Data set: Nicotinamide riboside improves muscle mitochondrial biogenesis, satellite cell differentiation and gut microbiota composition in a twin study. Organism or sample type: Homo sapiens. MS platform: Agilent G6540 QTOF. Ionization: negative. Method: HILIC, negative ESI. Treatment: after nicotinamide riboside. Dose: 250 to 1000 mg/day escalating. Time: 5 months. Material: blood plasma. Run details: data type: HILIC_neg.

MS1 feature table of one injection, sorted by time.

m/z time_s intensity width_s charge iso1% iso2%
528.995 131 1.1e3 20 - - -
556.998 131 1.1e3 61 - - -
604.999 131 1.0e3 35 - - -
334.991 131 1.0e3 7 - - -
468.995 131 9.3e2 6 - - -
558.994 131 9.3e2 9 - - -
430.994 131 9.3e2 22 - - -
342.990 131 9.1e2 15 - - -
418.992 131 1.2e3 17 - - -
472.992 131 9.2e2 12 - - -
467.000 132 9.9e2 5 - - -
741.003 132 8.9e2 23 - - -
378.998 133 1.1e3 18 - - -
646.998 133 9.1e2 14 - - -
508.993 133 1.2e3 32 - - -
602.997 133 1.1e3 15 - - -
372.991 133 1.0e3 12 - - -
564.991 133 9.4e2 4 - - -
566.997 134 9.7e2 19 - - -
482.996 134 9.2e2 9 - - -
606.997 134 9.2e2 39 - - -
722.996 134 9.0e2 6 - - -
669.007 134 8.2e2 9 - - -
316.990 134 1.2e3 19 - - -
701.001 134 1.1e3 12 - - -
505.005 134 8.6e2 9 - - -
406.994 135 1.0e3 28 - - -
724.994 135 8.6e2 7 - - -
711.002 135 8.6e2 15 - - -
663.003 135 8.2e2 13 - - -
432.999 136 1.1e3 13 - - -
368.989 136 1.0e3 11 - - -
698.999 136 9.4e2 29 - - -
612.997 136 8.8e2 26 - - -
534.998 136 8.8e2 7 - - -
519.000 136 8.4e2 6 - - -
609.001 136 1.0e3 15 - - -
585.002 136 9.4e2 26 - - -
601.002 136 9.3e2 5 - - -
502.995 136 9.2e2 29 - - -
342.993 136 9.0e2 6 - - -
713.001 136 8.6e2 14 - - -
693.005 137 9.6e2 17 - - -
468.999 137 9.0e2 6 - - -
354.993 137 9.7e2 12 - - -
412.999 137 9.4e2 5 - - -
456.989 137 9.2e2 4 - - -
591.000 137 8.8e2 9 - - -
583.005 137 8.8e2 6 - - -
657.002 137 8.3e2 13 - - -
492.996 138 1.1e3 33 - - -
410.992 138 9.3e2 26 - - -
340.999 138 8.8e2 7 - - -
621.001 138 8.5e2 23 - - -
688.997 139 1.0e3 18 - - -
574.997 139 9.8e2 29 - - -
486.997 139 9.7e2 12 - - -
286.981 139 9.1e2 7 - - -
256.985 139 9.0e2 9 - - -
554.994 139 9.0e2 12 - - -
643.000 139 9.0e2 26 - - -
552.996 139 8.7e2 41 - - -
863.005 139 8.7e2 26 - - -
779.001 139 8.6e2 12 - - -
648.998 139 8.5e2 19 - - -
488.997 139 1.2e3 17 - - -
518.994 139 1.0e3 4 - - -
556.989 139 9.8e2 9 - - -
511.003 139 9.6e2 8 - - -
398.992 139 8.5e2 6 - - -
321.000 140 1.1e3 9 - - -
428.996 140 9.2e2 24 - - -
528.998 140 8.3e2 12 - - -
430.997 141 1.1e3 29 - - -
1033.992 141 9.7e2 41 - - -
645.000 141 9.2e2 23 - - -
659.002 141 8.5e2 19 - - -
464.998 141 8.3e2 9 - - -
454.994 141 1.1e3 15 - - -
617.001 141 1.1e3 33 - - -
516.998 141 1.1e3 39 - - -
496.997 141 1.0e3 13 - - -
506.996 141 1.0e3 13 - - -
456.998 141 9.4e2 8 - - -
386.993 141 9.2e2 16 - - -
733.015 141 8.5e2 4 - - -
416.996 142 1.2e3 12 - - -
420.990 142 8.8e2 6 - - -
338.998 142 8.8e2 23 - - -
629.000 142 8.7e2 20 - - -
258.997 142 8.5e2 10 - - -
400.996 142 1.0e3 12 - - -
352.988 142 1.0e3 3 - - -
480.998 142 1.0e3 17 - - -
262.993 142 9.8e2 22 - - -
392.992 142 9.2e2 13 - - -
438.990 142 8.7e2 5 - - -
470.995 143 1.2e3 47 - - -
228.993 143 1.1e3 7 - - -
418.996 143 1.1e3 10 - - -
446.995 143 9.8e2 26 - - -
610.995 143 8.9e2 10 - - -
735.000 143 8.6e2 35 - - -
727.001 143 8.6e2 16 - - -
519.000 143 8.4e2 7 - - -
651.006 143 8.2e2 10 - - -
598.999 144 1.1e3 57 - - -
772.990 144 9.4e2 13 - - -
426.989 144 1.2e3 21 - - -
472.994 144 1.2e3 5 - - -
631.000 144 1.0e3 17 - - -
346.994 144 1.0e3 24 - - -
362.993 144 9.0e2 7 - - -
402.994 144 8.3e2 10 - - -
352.996 144 8.3e2 6 - - -
530.991 144 8.3e2 7 - - -
701.002 144 8.2e2 6 - - -
547.000 145 1.2e3 31 - - -
452.995 145 1.1e3 30 - - -
537.001 145 1.1e3 70 - - -
354.991 145 1.0e3 8 - - -
436.997 145 9.6e2 11 - - -
476.992 145 9.1e2 21 - - -
422.999 146 1.1e3 32 - - -
729.003 146 9.4e2 37 - - -
589.003 146 9.3e2 5 - - -
428.992 146 8.5e2 12 - - -
584.994 146 8.4e2 5 - - -
450.994 147 1.3e3 23 - - -
388.990 147 1.2e3 9 - - -
332.997 147 9.5e2 26 - - -
464.996 147 8.3e2 7 - - -
751.007 147 9.1e2 24 - - -
680.999 147 9.0e2 22 - - -
298.992 147 8.8e2 17 - - -
370.997 148 1.1e3 13 - - -
661.001 148 8.6e2 45 - - -
336.991 148 1.1e3 30 - - -
673.001 148 9.2e2 9 - - -
259.001 148 9.1e2 12 - - -
833.006 148 8.9e2 66 - - -
692.997 148 8.5e2 20 - - -
500.992 149 1.2e3 7 - - -
674.997 149 9.5e2 35 - - -
216.993 149 8.3e2 6 - - -
456.993 150 1.3e3 21 - - -
288.997 150 1.1e3 10 - - -
412.993 150 1.0e3 11 - - -
526.990 150 9.6e2 6 - - -
709.001 150 9.5e2 20 - - -
789.011 150 8.9e2 10 - - -
845.003 150 8.7e2 29 - - -
531.001 150 8.6e2 7 - - -
504.998 150 1.3e3 27 - - -
462.993 150 1.3e3 10 - - -
480.997 150 1.1e3 6 - - -
534.996 150 1.0e3 21 - - -
452.999 150 1.0e3 5 - - -
567.003 150 9.9e2 5 - - -
696.995 150 9.7e2 32 - - -
586.998 150 9.6e2 25 - - -
713.004 150 9.1e2 25 - - -
849.006 150 8.3e2 12 - - -
702.994 150 8.2e2 10 - - -
468.993 151 1.2e3 18 - - -
513.001 151 1.0e3 17 - - -
625.000 151 9.8e2 35 - - -
368.983 151 9.6e2 5 - - -
753.015 151 9.1e2 8 - - -
666.999 151 8.6e2 49 - - -
416.991 151 8.3e2 4 - - -
322.995 152 1.2e3 36 - - -
324.995 152 1.0e3 11 - - -
596.993 152 9.7e2 6 - - -
578.999 152 9.5e2 42 - - -
576.994 152 9.4e2 18 - - -
560.998 152 9.3e2 37 - - -
655.003 152 9.3e2 20 - - -
885.549 152 8.3e2 4 - - -
811.003 152 8.2e2 10 - - -
488.995 152 1.2e3 43 - - -
429.000 152 1.1e3 4 - - -
500.998 152 1.1e3 8 - - -
498.999 152 1.1e3 15 - - -
404.997 152 9.6e2 9 - - -
388.994 152 9.5e2 13 - - -
348.996 152 8.6e2 21 - - -
588.995 152 8.4e2 13 - - -
465.000 153 1.0e3 13 - - -
582.996 153 1.0e3 11 - - -
366.993 153 9.9e2 12 - - -
474.991 153 9.8e2 6 - - -
256.987 153 9.6e2 23 - - -
562.994 153 8.3e2 9 - - -
506.988 153 1.1e3 13 - - -
306.999 153 1.1e3 18 - - -
318.985 153 1.1e3 9 - - -
550.996 153 1.0e3 50 - - -
665.000 153 1.0e3 53 - - -
354.998 153 9.7e2 9 - - -
600.994 153 9.3e2 7 - - -
627.002 153 9.3e2 7 - - -
694.990 153 9.0e2 6 - - -
781.004 153 8.5e2 10 - - -
402.993 154 9.4e2 11 - - -
312.991 154 9.2e2 12 - - -
378.994 154 9.1e2 2 - - -
400.996 154 9.0e2 5 - - -
569.002 154 9.0e2 5 - - -
717.003 154 8.7e2 34 - - -
659.001 154 8.6e2 13 - - -
516.990 154 8.6e2 9 - - -
616.992 155 9.1e2 12 - - -
320.998 155 9.1e2 10 - - -
627.006 155 8.8e2 16 - - -
548.997 156 1.0e3 27 - - -
500.991 156 9.8e2 8 - - -
455.000 156 9.5e2 10 - - -
711.004 156 9.4e2 21 - - -
274.993 156 8.6e2 28 - - -
595.001 156 8.4e2 17 - - -
426.990 156 1.2e3 14 - - -
392.986 156 1.1e3 6 - - -
592.999 156 9.4e2 36 - - -
755.001 156 9.2e2 32 - - -
262.994 156 8.9e2 4 - - -
496.999 156 8.9e2 11 - - -
380.996 156 8.4e2 11 - - -
805.002 156 8.4e2 3 - - -
368.989 157 1.1e3 20 - - -
566.995 157 1.0e3 23 - - -
342.991 157 9.5e2 32 - - -
742.999 157 8.5e2 24 - - -
681.008 157 8.4e2 11 - - -
603.001 158 1.1e3 28 - - -
517.004 158 9.9e2 7 - - -
502.996 158 9.8e2 7 - - -
679.003 158 9.5e2 34 - - -
342.027 158 9.0e2 13 - - -
316.989 158 8.6e2 10 - - -
370.994 158 1.0e3 3 - - -
542.997 158 1.0e3 58 - - -
342.031 158 9.6e2 13 - - -
487.000 158 8.9e2 6 - - -
434.994 159 1.0e3 9 - - -
420.993 159 8.8e2 3 - - -
247.001 159 8.7e2 9 - - -
753.000 159 8.2e2 9 - - -
436.990 159 1.2e3 13 - - -
540.994 159 1.0e3 47 - - -
528.998 159 9.7e2 15 - - -
538.995 159 9.2e2 16 - - -
526.995 159 8.8e2 13 - - -
386.991 159 8.4e2 8 - - -
572.995 160 1.1e3 24 - - -
558.995 160 9.9e2 29 - - -
658.997 160 8.9e2 31 - - -
226.992 160 8.8e2 7 - - -
647.007 161 1.0e3 5 - - -
250.992 161 8.9e2 6 - - -
628.998 161 8.8e2 11 - - -
180.988 161 8.4e2 20 - - -
745.000 161 1.1e3 26 - - -
130.993 161 1.1e3 5 - - -
446.991 161 9.3e2 12 - - -
597.002 161 9.2e2 8 - - -
417.000 161 9.1e2 13 - - -
398.989 161 8.9e2 4 - - -
378.997 161 8.8e2 8 - - -
737.001 161 8.2e2 17 - - -
563.002 162 1.2e3 9 - - -
484.995 162 1.2e3 43 - - -
291.006 162 1.1e3 7 - - -
422.999 162 1.0e3 27 - - -
779.006 162 9.6e2 25 - - -
531.000 162 8.4e2 10 - - -
466.995 163 1.1e3 31 - - -
478.996 163 1.0e3 9 - - -
380.991 163 8.7e2 10 - - -
682.998 163 8.6e2 28 - - -
406.993 163 1.2e3 18 - - -
441.000 163 1.1e3 6 - - -
371.000 163 9.7e2 5 - - -
442.998 163 9.2e2 13 - - -
256.989 163 8.9e2 8 - - -
262.994 163 8.5e2 8 - - -
360.991 163 8.5e2 14 - - -
686.999 163 8.3e2 18 - - -
318.987 164 1.2e3 7 - - -
614.996 164 1.1e3 4 - - -
579.000 164 9.6e2 15 - - -
340.994 164 9.2e2 14 - - -
302.988 164 9.2e2 19 - - -
594.993 164 9.1e2 13 - - -
717.000 164 9.0e2 13 - - -
248.961 164 8.9e2 9 - - -
412.998 164 8.8e2 12 - - -
751.005 164 8.6e2 34 - - -
504.998 164 1.3e3 23 - - -
584.996 164 9.5e2 13 - - -
392.993 164 9.4e2 4 - - -
631.000 164 9.0e2 20 - - -
679.007 164 8.2e2 12 - - -
372.996 165 1.2e3 8 - - -
792.999 165 9.6e2 4 - - -
634.998 166 1.1e3 33 - - -
555.005 166 1.0e3 4 - - -
414.996 166 9.6e2 17 - - -
648.999 166 9.6e2 12 - - -
352.991 166 9.3e2 16 - - -
444.986 166 9.2e2 3 - - -
917.011 166 8.2e2 13 - - -
596.997 166 1.2e3 7 - - -
392.987 166 1.2e3 11 - - -
568.999 166 1.0e3 23 - - -
338.996 166 1.0e3 10 - - -
306.994 166 9.5e2 6 - - -
384.988 166 8.9e2 7 - - -
494.994 167 9.4e2 21 - - -
654.994 167 8.9e2 12 - - -
795.000 167 8.2e2 23 - - -
522.998 167 1.3e3 48 - - -
450.990 167 1.1e3 16 - - -
430.993 167 9.2e2 23 - - -
331.000 167 9.0e2 7 - - -
681.004 167 8.6e2 18 - - -
364.997 167 8.6e2 9 - - -
478.994 167 8.3e2 11 - - -
718.999 167 8.3e2 20 - - -
661.007 167 8.2e2 9 - - -
370.993 168 9.2e2 15 - - -
582.993 168 9.2e2 5 - - -
316.990 168 9.0e2 9 - - -
546.997 168 8.7e2 9 - - -
402.997 168 8.5e2 10 - - -
280.984 169 9.0e2 7 - - -
518.999 169 8.9e2 16 - - -
622.999 169 8.9e2 7 - - -
524.995 169 8.8e2 32 - - -
685.003 169 8.4e2 26 - - -
438.994 169 9.8e2 33 - - -
729.007 169 9.8e2 16 - - -
486.998 169 9.2e2 9 - - -
324.995 169 8.4e2 7 - - -
602.997 169 8.3e2 4 - - -
789.005 169 8.3e2 6 - - -
637.001 170 9.8e2 48 - - -
871.012 170 8.8e2 9 - - -
382.992 170 8.6e2 4 - - -
705.001 170 8.2e2 29 - - -
426.991 170 1.1e3 24 - - -
614.997 170 9.7e2 9 - - -
640.997 170 9.6e2 18 - - -
394.987 170 8.6e2 3 - - -
570.998 170 8.5e2 25 - - -
613.003 170 8.2e2 11 - - -
763.004 170 8.2e2 16 - - -
497.001 171 1.2e3 8 - - -
564.997 171 1.1e3 43 - - -
230.987 171 1.0e3 30 - - -
454.994 171 9.6e2 12 - - -
378.995 171 8.8e2 9 - - -
499.000 171 8.8e2 7 - - -
283.000 172 9.6e2 4 - - -
645.000 172 9.2e2 25 - - -
622.990 172 8.7e2 3 - - -
671.004 172 8.3e2 13 - - -
354.994 172 8.3e2 6 - - -
680.994 172 8.3e2 9 - - -
294.988 172 1.1e3 13 - - -
526.995 172 9.3e2 12 - - -
602.995 172 9.3e2 31 - - -
292.986 172 8.6e2 5 - - -
863.001 172 8.6e2 20 - - -
616.993 172 8.4e2 8 - - -
248.962 172 8.3e2 5 - - -
532.998 173 1.2e3 13 - - -
520.995 173 1.1e3 67 - - -
683.005 173 1.1e3 6 - - -
474.997 173 9.6e2 46 - - -
660.999 173 9.2e2 20 - - -
633.000 173 8.9e2 35 - - -
388.994 174 1.1e3 24 - - -
396.990 174 1.1e3 8 - - -
472.994 174 9.8e2 13 - - -
312.992 174 9.0e2 11 - - -
296.996 174 8.9e2 18 - - -
600.997 174 8.6e2 26 - - -
256.986 174 8.6e2 11 - - -
244.987 174 1.3e3 43 - - -
300.993 174 1.1e3 40 - - -
554.997 174 1.1e3 43 - - -
584.999 174 1.0e3 21 - - -
574.995 174 9.9e2 32 - - -
611.001 174 9.8e2 40 - - -
655.001 174 9.3e2 9 - - -
561.002 174 8.5e2 7 - - -
316.986 174 8.5e2 4 - - -
623.000 174 8.3e2 21 - - -
716.994 174 8.2e2 8 - - -
